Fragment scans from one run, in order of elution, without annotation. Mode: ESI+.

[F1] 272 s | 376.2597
Peak m/z:
209.1235 293.2112 302.2215 358.3542 359.2642
relative abundance:
12 100 47 76 34

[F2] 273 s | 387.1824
Peak m/z:
105.0699 181.0840 183.0632 195.0996 255.1210 313.1628 331.1313
relative abundance:
100 4 7 5 10 3 12

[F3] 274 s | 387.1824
Peak m/z:
97.0245 105.0694 119.1099 127.0127 137.0527 145.0036 171.1656 181.0498 183.1127 195.1161 197.0988 233.1031 245.0323 255.1154 263.0682 265.1331 281.1280 313.1454 327.2903 331.1130 369.2491
relative abundance:
4 100 6 14 4 6 11 6 10 12 4 6 4 25 16 9 41 13 6 50 9

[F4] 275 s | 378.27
Peak m/z:
209.1773 210.1339 292.2921 293.2478 294.1897 295.2436 302.2728 303.2993 304.2920 359.3021 360.2984
relative abundance:
6 5 5 34 100 39 15 47 16 62 40

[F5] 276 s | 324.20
Peak m/z:
140.1627 152.0986 165.0314 173.2060 193.1820 209.0766 237.1710 238.9684 240.1350 247.1838 253.2221 255.1708 264.2423 265.3075 267.2636 279.1915 289.2475 292.1839 293.2458 306.1642 307.1898 309.2895
relative abundance:
36 33 10 24 12 15 12 10 13 12 26 53 11 14 12 18 34 19 9 100 40 9

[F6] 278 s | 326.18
Peak m/z:
89.0670 133.0589 177.1017 221.1127 255.2140 309.1388
relative abundance:
4 17 5 33 5 100

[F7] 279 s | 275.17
Peak m/z:
59.0020 149.1301 153.0541 215.0963 217.1689 219.1288 229.1934 231.1794 233.1982 239.2159 240.1873 247.1677 257.1153 258.2083
relative abundance:
100 3 6 7 3 36 5 4 5 4 11 3 40 43

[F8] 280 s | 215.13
Peak m/z:
74.0414 97.1266 99.0993 121.1028 123.0904 137.1114 155.0796 157.1176 181.2050 197.1569
relative abundance:
5 100 12 12 41 7 14 7 14 22

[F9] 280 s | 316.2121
Peak m/z:
100.1121 102.0914 115.0392 123.1171 128.1073 159.0657 176.0923 184.1700 216.1237 316.2126
relative abundance:
4 82 5 27 5 5 16 4 55 100

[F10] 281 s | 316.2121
Peak m/z:
102.0931 123.1340 176.0798 216.0915 253.2343 255.2120 260.1799 270.2834 271.2482 281.2155 298.2177 299.1755
relative abundance:
100 14 8 68 6 7 5 5 4 7 10 26

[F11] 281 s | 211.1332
Peak m/z:
107.0856 109.0650 109.1013 111.0805 115.0754 119.0856 121.1013 123.0807 123.1171 127.0758 133.1015 137.0964 147.1172 151.1121 153.0914 165.0906 165.1277 165.1642 169.1233 175.1120 193.1227 211.1326
relative abundance:
6 5 9 4 5 6 4 14 9 4 4 7 28 100 8 4 16 3 4 14 47 57

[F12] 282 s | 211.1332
Peak m/z:
109.1312 123.0784 147.1331 149.1416 151.1083 153.0684 165.1235 169.0979 175.0970 193.1342
relative abundance:
4 4 42 5 13 9 12 9 13 100

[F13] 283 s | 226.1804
Peak m/z:
95.0855 97.1012 100.0756 107.0857 109.1012 111.0807 114.0915 121.1015 124.1123 125.0961 128.1071 138.1283 163.1486 173.1329 180.1751 181.1591 190.1594 191.1437 198.1859 208.1701 209.1541 226.1808
relative abundance:
6 4 2 5 2 3 3 5 3 2 2 2 27 8 46 14 2 3 20 50 7 100

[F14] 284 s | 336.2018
Peak m/z:
101.1381 115.1450 123.1463 164.8936 169.1613 171.2152 173.1378 183.1702 192.2416 201.2140 243.2093 251.2509 252.2133 261.1879 273.0734 276.1555 291.2516 292.3667 300.7054 301.3384 318.2860 319.2128
relative abundance:
7 26 33 3 14 4 6 5 4 9 5 7 11 9 4 4 12 6 16 17 100 60

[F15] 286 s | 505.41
Peak m/z:
130.1272 376.2901 433.2112 475.2299 476.2188 488.2285
relative abundance:
82 100 4 14 6 5

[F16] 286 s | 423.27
Peak m/z:
377.2638 378.2662
relative abundance:
42 100

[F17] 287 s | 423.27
Peak m/z:
347.2764 363.2802 365.2961 376.3905 377.2821 378.2524 405.3016 406.2315
relative abundance:
6 3 8 4 48 100 14 6

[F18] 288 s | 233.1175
Peak m/z:
149.0601 205.1229 233.1179
relative abundance:
78 100 45

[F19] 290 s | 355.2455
Peak m/z:
165.1095 195.1325 209.1161 241.1586 277.1848 285.1871 309.2696 337.2333
relative abundance:
7 56 4 100 15 76 5 4

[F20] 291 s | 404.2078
Peak m/z:
123.0908 187.1000 194.9856 197.1975 198.2340 212.1407 256.1960 271.2620 329.2682 330.3327 341.3378 359.0951 369.3120 376.3208 387.2245
relative abundance:
4 6 3 3 4 3 6 3 3 13 4 26 5 5 100

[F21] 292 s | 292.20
Peak m/z:
97.1122 115.1131 131.0535 145.0642 169.1125 209.1071 210.2251 219.1918 221.1734 229.1323 232.2233 234.2725 236.2730 247.2032 257.1927 274.2253 275.1367
relative abundance:
4 5 25 3 15 35 8 4 3 5 5 5 5 8 10 39 100

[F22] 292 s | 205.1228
Peak m/z:
107.0494 121.0286 121.1016 131.0862 135.0809 135.1174 145.1017 147.0809 149.0601 149.0968 149.1331 159.0809 159.1174 162.1048 163.1123 177.0553 177.0916 177.1280 187.1122 187.1487 205.1230
relative abundance:
2 4 2 1 5 2 2 2 42 3 2 4 5 2 8 3 10 8 4 2 100

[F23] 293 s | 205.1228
Peak m/z:
109.1282 129.1704 135.1548 137.1714 145.1314 147.1556 149.1659 151.0306 159.1329 161.1639 163.2044 187.1110 188.2050
relative abundance:
9 3 14 6 10 6 54 3 5 12 52 100 11

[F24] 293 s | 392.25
Peak m/z:
290.1842 307.1857 308.1975 374.2448 392.2547
relative abundance:
3 5 100 50 51

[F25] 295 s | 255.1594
Peak m/z:
109.1012 137.0964 139.0757 149.1327 151.1485 167.1432 191.1437 193.1590 195.1384 237.1489 255.1578
relative abundance:
5 4 5 4 5 3 4 6 100 4 14

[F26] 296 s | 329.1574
Peak m/z:
95.0992 123.0425 124.9532 137.0247 138.0329 165.1086 175.0646 181.0727 183.0797 195.1174 197.0800 211.2566 237.1633 239.0769 250.9999 253.0892 255.1206 269.1719 271.2205 297.1483 311.1886 312.1996
relative abundance:
4 12 3 26 6 3 4 17 25 20 34 3 3 7 13 30 100 8 3 3 16 3

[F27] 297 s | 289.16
Peak m/z:
106.1376 123.1130 149.0870 161.1233 165.0238 167.1476 171.1788 194.9716 213.1623 215.0738 229.1274 231.1226 233.2425 243.0541 245.2214 247.1306 253.1710 254.1922 259.0695 261.2440 271.1276 272.1702
relative abundance:
6 7 6 5 6 8 4 4 4 7 4 13 7 17 6 7 20 12 4 14 100 43

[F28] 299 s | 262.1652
Peak m/z:
97.1184 99.1366 113.0650 115.1065 127.1122 131.1408 137.0741 139.1636 149.0518 171.1229 185.1323 188.1853 198.8907 202.2482 204.2312 217.1641 227.1719 230.2392 234.1262 235.1254 244.0920 245.0940
relative abundance:
29 9 18 7 26 12 9 12 7 9 17 5 6 8 8 22 67 7 6 12 48 100

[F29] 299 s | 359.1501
Peak m/z:
91.0541 123.0418 197.0785 211.0943 271.1154 275.1772 302.1869 303.1901
relative abundance:
39 6 4 3 4 4 100 47

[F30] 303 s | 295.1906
Peak m/z:
99.0210 107.0800 123.0729 135.0969 137.1618 139.0743 149.1497 157.1040 159.1218 161.1552 177.1608 179.1213 209.1811 219.1548 221.2212 222.2395 235.1357 237.1253 249.2426 259.3046 277.2116 278.1336
relative abundance:
9 6 28 10 18 8 18 15 20 11 19 21 7 8 18 14 9 18 6 16 100 21

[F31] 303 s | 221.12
Peak m/z:
99.0787 109.0945 123.0822 125.0883 135.1567 147.1406 149.1566 151.1550 161.1431 163.0854 165.1466 171.1854 175.1578 177.1440 179.1264 185.1572 193.2418 203.1422
relative abundance:
100 3 8 4 4 4 9 6 16 21 34 8 13 5 17 3 12 81

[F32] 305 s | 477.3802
Peak m/z:
181.1973 197.0597 209.2136 211.1987 255.1754 269.2382 271.1719 285.1828 329.2467 345.2636 376.2808 377.3044 378.3363 390.2444 403.2044 417.3802 419.3379 441.4125 459.3555 460.2871 468.2927 468.9842
relative abundance:
11 12 13 12 20 20 29 15 13 13 100 55 23 9 57 9 11 9 31 26 12 9

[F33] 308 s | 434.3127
Peak m/z:
123.1593 137.0830 141.1625 332.2050 346.2797 350.3518 359.1246 362.0536 376.3124 388.3045 389.2784 399.1885 404.3560 416.1585 417.1581 425.8693
relative abundance:
3 3 3 3 6 5 5 3 100 14 25 8 5 25 22 5

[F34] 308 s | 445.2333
Peak m/z:
123.0420 137.0576 139.0733 140.0809 151.0732 179.1047 181.0840 183.0633 195.0997 197.0788 197.1157 237.1471 239.1261 253.1416 255.1218 255.1589 297.1674 311.1833 313.1629 313.1987 371.2053 385.2574
relative abundance:
19 22 14 5 6 6 71 29 90 10 10 23 39 100 18 5 15 26 55 14 74 16

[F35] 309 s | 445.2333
Peak m/z:
123.1050 137.0395 181.0722 183.0563 195.0877 197.1286 237.2117 239.2003 253.1252 255.1835 267.1848 295.2107 297.2076 311.1826 313.1860 325.3163 329.2456 371.1547 385.3556 415.3495 427.3178 429.1049
relative abundance:
8 15 30 12 63 9 10 11 69 12 6 7 9 32 39 6 6 100 22 9 21 16

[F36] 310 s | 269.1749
Peak m/z:
123.1144 137.0744 151.1460 163.1505 165.0533 167.1839 177.1280 181.1652 189.2141 191.1696 195.0976 205.1493 207.2286 209.1565 223.1764 233.1488 237.1790 251.1672
relative abundance:
6 4 4 3 4 3 3 7 5 4 7 14 5 11 13 30 4 100

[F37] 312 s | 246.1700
Peak m/z:
186.1469 211.0842 219.2558 228.2524 229.1316
relative abundance:
3 20 4 13 100

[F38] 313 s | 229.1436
Peak m/z:
70.0994 96.1170 99.1368 113.1409 137.1724 151.1495 155.0853 156.0974 169.1256 171.1676 173.1933 176.1533 182.1623 185.2092 193.2276 194.1673 201.1570 211.0792 212.1424
relative abundance:
12 65 5 4 4 3 14 35 100 4 4 7 3 3 26 21 9 83 33

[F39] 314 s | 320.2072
Peak m/z:
99.0976 113.1127 123.0836 125.1315 127.0600 139.0396 157.1618 167.1323 185.0589 195.1727 221.2046 227.1752 235.0832 245.2073 249.2448 251.2503 267.1911 274.1955 285.1602 302.2812 303.1549
relative abundance:
6 17 9 4 11 11 6 8 20 4 3 15 8 10 5 4 5 4 51 25 100

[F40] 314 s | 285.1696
Peak m/z:
121.1017 123.0807 123.1172 135.0810 137.0599 151.0762 151.1486 155.0704 160.9770 163.0759 165.0913 169.0865 175.1490 183.0659 197.0805 211.0968 211.1700 221.1537 222.9692 239.1650 249.1480 267.1588
relative abundance:
12 24 13 14 21 25 26 15 24 25 20 13 13 24 23 16 14 24 23 100 28 32

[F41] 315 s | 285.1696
Peak m/z:
123.1398 139.1528 141.0652 149.1377 151.1734 179.2280 183.1447 197.1607 211.1837 221.2077 223.1359 225.1788 227.1969 229.2278 239.1734 243.1750 249.1940 253.2148 257.2742 267.1340 268.1185 270.2119
relative abundance:
10 5 4 4 6 4 7 11 7 8 4 11 4 4 40 4 15 4 5 100 15 4

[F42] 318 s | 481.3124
Peak m/z:
123.1240 141.1255 157.0869 215.1105 295.1920 329.2109 351.2478 353.1873 368.6560 369.3344 387.2537 393.3803 394.3607 405.1733 407.2915 421.1790 422.6855 423.3347 446.3742 449.3518 463.2998 464.3044
relative abundance:
19 9 37 19 11 7 8 18 7 38 67 16 7 99 10 23 12 47 8 8 62 100

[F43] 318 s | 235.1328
Peak m/z:
95.0491 113.0598 119.0494 123.0806 135.0808 147.0808 149.0600 151.0757 161.0965 167.0706 175.1121 177.0914 177.1278 179.0707 189.0914 189.1279 193.1227 193.1589 217.0860 217.1228 217.1594 235.1333
relative abundance:
12 100 5 11 8 5 26 6 13 20 14 6 11 18 12 24 6 6 7 51 8 76

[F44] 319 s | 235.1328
Peak m/z:
113.0961 135.1015 149.1016 151.1221 161.2095 167.1057 175.1390 177.1410 179.1171 189.1684 207.1938 217.1536
relative abundance:
76 5 5 4 5 37 11 10 12 15 6 100

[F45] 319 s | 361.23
Peak m/z:
91.0541 92.0576 123.0414 137.0575 138.0634 139.0737 148.0542 155.0685 183.0632 195.0995 197.0786 213.1075 255.1206 269.1369 304.1928 322.9120 329.1351 333.9783 342.3016 343.2223 358.0431 361.2307
relative abundance:
71 40 15 10 9 11 7 26 12 14 25 10 40 19 11 9 15 8 7 15 7 100

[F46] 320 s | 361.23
Peak m/z:
137.1355 155.1754 183.2280 197.1967 209.1059 213.1356 219.2119 229.2681 251.2093 253.2001 255.2947 269.2934 271.2780 287.2262 301.3554 303.1412 304.2076 327.3503 329.1885 342.3937 343.3096 344.3230
relative abundance:
18 15 10 22 12 14 12 19 25 19 41 31 13 22 11 39 22 12 24 11 100 33

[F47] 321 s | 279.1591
Peak m/z:
137.0966 149.0237 149.0599 179.0680 221.1160 221.1541 261.1494 261.1841 279.1577
relative abundance:
5 100 6 3 5 3 5 3 25

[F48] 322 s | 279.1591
Peak m/z:
148.9902 205.0240 221.1774 261.2392
relative abundance:
20 100 5 16

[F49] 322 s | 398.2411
Peak m/z:
181.1576 193.0317 196.1322 243.3069 257.1516 266.1934 293.2413 297.1842 309.2661 324.2393 338.2672 340.1608 351.3454 352.3399 353.3918 363.3326 365.3505 366.3120 367.3319 379.4689 380.3017 381.2673
relative abundance:
7 7 8 7 9 12 7 14 8 13 17 17 47 21 16 23 8 7 8 23 100 60

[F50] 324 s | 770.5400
Peak m/z:
283.1923 395.3777 415.6651 467.4374 485.3710 489.3297 492.1777 495.8488 610.5388 612.4771 629.8542 634.3942 647.7700 672.7672 696.5291 712.5696 744.9780 747.0497 752.4329 753.3588 754.5553 762.1823
relative abundance:
23 100 19 30 23 23 34 31 18 25 21 34 29 49 19 30 24 22 82 90 55 26

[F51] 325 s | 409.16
Peak m/z:
123.0163 221.1675 237.1260 292.1709 293.1771 305.1734 306.1458 307.2055 308.2588 309.1777 332.2379 333.2285 335.2559 339.3295 349.1431 351.2142 361.2997 363.2484 376.2422 390.2995 391.2973 392.2453
relative abundance:
6 11 9 27 24 11 18 8 7 11 9 11 6 7 20 9 5 5 5 14 46 100

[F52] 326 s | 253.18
Peak m/z:
109.1012 113.0598 121.1015 123.0806 125.0963 137.0963 149.0598 149.1325 151.0731 164.0834 175.1122 175.1487 177.1278 183.0992 193.1226 193.1591 195.1017 195.1384 217.1591 235.1328 235.1698 253.1776
relative abundance:
7 18 6 19 10 8 10 7 18 12 6 6 8 17 12 9 37 10 16 18 30 100

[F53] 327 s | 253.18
Peak m/z:
113.1390 115.1333 123.0560 125.1239 140.1529 151.1795 165.1059 175.1071 177.1101 179.1330 183.0912 193.1606 195.0774 197.0830 207.1941 211.2371 217.1503 221.2341 235.1398
relative abundance:
4 3 10 4 4 3 3 5 4 4 4 9 19 5 7 5 14 5 100

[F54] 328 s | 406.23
Peak m/z:
220.1086 304.1663 322.1768 406.2342
relative abundance:
11 100 65 40

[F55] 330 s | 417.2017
Peak m/z:
123.1487 181.1888 195.1650 197.1422 211.1836 225.1703 227.1334 255.1804 269.2146 271.1441 285.2217 287.2134 315.1382 329.1739 343.2112 347.1967 357.2632 359.1864 381.3412 387.3568 399.2572 400.2289
relative abundance:
19 12 15 11 17 10 12 30 22 12 10 11 31 100 21 34 15 16 16 13 95 30

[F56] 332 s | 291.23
Peak m/z:
139.0729 151.0730 221.1513 291.2296
relative abundance:
3 3 100 34

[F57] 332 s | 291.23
Peak m/z:
179.0733 221.1322 231.2553 233.2508 235.1192 273.1638 274.1753
relative abundance:
5 100 5 4 15 22 6

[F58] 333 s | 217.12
Peak m/z:
79.0158 125.1656 135.1284 138.1389 147.1290 149.1738 155.1283 156.1320 159.2078 161.1276 170.1376 173.2208 175.1522 176.1118 182.2246 185.2123 187.1028 189.0822 199.1498
relative abundance:
3 6 6 9 9 9 22 4 23 18 4 48 36 9 13 3 5 66 100

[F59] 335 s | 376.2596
Peak m/z:
209.1156 275.3218 293.2250 294.1417 302.3065 358.2997 359.2968
relative abundance:
17 6 100 6 50 76 40

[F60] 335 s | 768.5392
Peak m/z:
181.9735 292.2620 376.1337 377.0169 382.2637 392.2851 393.3075 435.8381 511.8356 515.3694 527.2134 539.0848 558.1055 583.5898 592.3608 627.6821 723.2661 732.2544 733.5306 743.1490 750.4179 751.5748
relative abundance:
5 6 44 6 8 91 100 15 5 7 5 6 7 7 6 14 9 5 12 20 44 45

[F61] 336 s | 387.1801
Peak m/z:
97.0681 105.0733 119.0745 127.0343 145.0403 233.0680 245.1511 255.2712 263.0865 265.1394 281.1053 313.3098 327.2372 331.1687 369.2086
relative abundance:
4 100 8 16 4 5 3 6 13 9 40 4 6 48 5

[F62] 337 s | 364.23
Peak m/z:
97.0942 113.1215 115.1213 171.1334 225.2650 264.3109 280.2728 290.2124 292.2398 295.3110 301.2250 304.1903 306.2119 308.3450 317.2953 318.2012 319.2019 328.3142 329.1898 346.1866 347.3180 349.2237
relative abundance:
8 12 5 6 5 6 7 6 9 5 6 7 6 10 5 5 7 5 5 100 20 5

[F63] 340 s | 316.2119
Peak m/z:
102.0913 115.0391 123.1170 128.1072 159.0656 176.0921 184.1700 216.1235 316.2123
relative abundance:
31 1 9 1 1 7 2 22 100

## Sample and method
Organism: Homo sapiens
MS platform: LTQ Orbitrap Velos
Preparation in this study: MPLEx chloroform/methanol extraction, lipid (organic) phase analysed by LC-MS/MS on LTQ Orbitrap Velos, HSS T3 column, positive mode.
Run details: time: 36 h; material: primary human microvascular endothelial cells; extract: MPLEx chloroform phase (lipids); method: lipidomics, positive mode, HSS T3 column, LTQ Orbitrap Velos; treatment: mock infection
Data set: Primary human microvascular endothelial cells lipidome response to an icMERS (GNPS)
